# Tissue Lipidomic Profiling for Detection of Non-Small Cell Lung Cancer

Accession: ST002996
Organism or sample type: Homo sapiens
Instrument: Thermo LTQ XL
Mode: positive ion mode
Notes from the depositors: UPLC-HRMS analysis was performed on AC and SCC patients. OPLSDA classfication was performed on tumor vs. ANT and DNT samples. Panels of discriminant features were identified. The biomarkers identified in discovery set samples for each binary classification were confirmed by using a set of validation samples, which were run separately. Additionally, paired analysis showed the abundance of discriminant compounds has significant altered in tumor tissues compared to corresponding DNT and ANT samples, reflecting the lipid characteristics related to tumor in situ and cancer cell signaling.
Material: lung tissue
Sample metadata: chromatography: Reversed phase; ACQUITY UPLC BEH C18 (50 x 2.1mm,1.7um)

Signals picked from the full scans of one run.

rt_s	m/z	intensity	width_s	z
968	832.7740	1.3e6	6	1
968	545.5082	1.1e6	10	-
968	1065.8947	1.0e6	9	-
968	117.9922	9.1e5	8	-
968	921.7737	7.4e5	13	-
968	1102.9780	6.7e5	5	-
968	118.1032	4.6e5	5	-
970	453.3249	1.2e6	79	-
970	1032.8814	8.7e5	12	-
970	1051.9177	7.1e5	5	-
970	271.2264	5.6e5	7	-
970	163.0975	4.8e5	7	-
970	106.2041	4.1e5	8	-
970	548.3450	3.9e5	5	-
971	829.7245	4.3e6	17	-
971	934.7887	1.8e6	21	-
971	794.7218	6.9e5	22	-
971	996.8894	6.8e5	9	-
971	478.2926	6.3e5	7	-
971	106.0927	6.2e5	12	-
971	845.7409	6.1e5	9	-
971	635.5434	4.5e5	9	-
972	604.6020	2.4e6	8	-
972	860.8053	1.6e6	17	-
972	834.7900	1.6e6	9	1
972	1066.8972	9.5e5	10	-
972	831.7315	9.1e5	17	-
972	735.5720	8.3e5	10	-
972	936.8363	8.0e5	7	-
972	814.6870	7.6e5	32	-
972	650.6430	5.8e5	8	-
972	786.5995	5.7e5	23	-
972	591.5343	4.9e5	8	-
972	843.7377	4.7e5	7	-
972	648.6287	4.1e5	6	-
973	838.7846	6.5e6	10	1
973	910.8206	2.5e6	16	1
973	895.7699	1.1e6	9	-
973	968.8602	1.1e6	14	-
973	959.8013	8.4e5	8	1
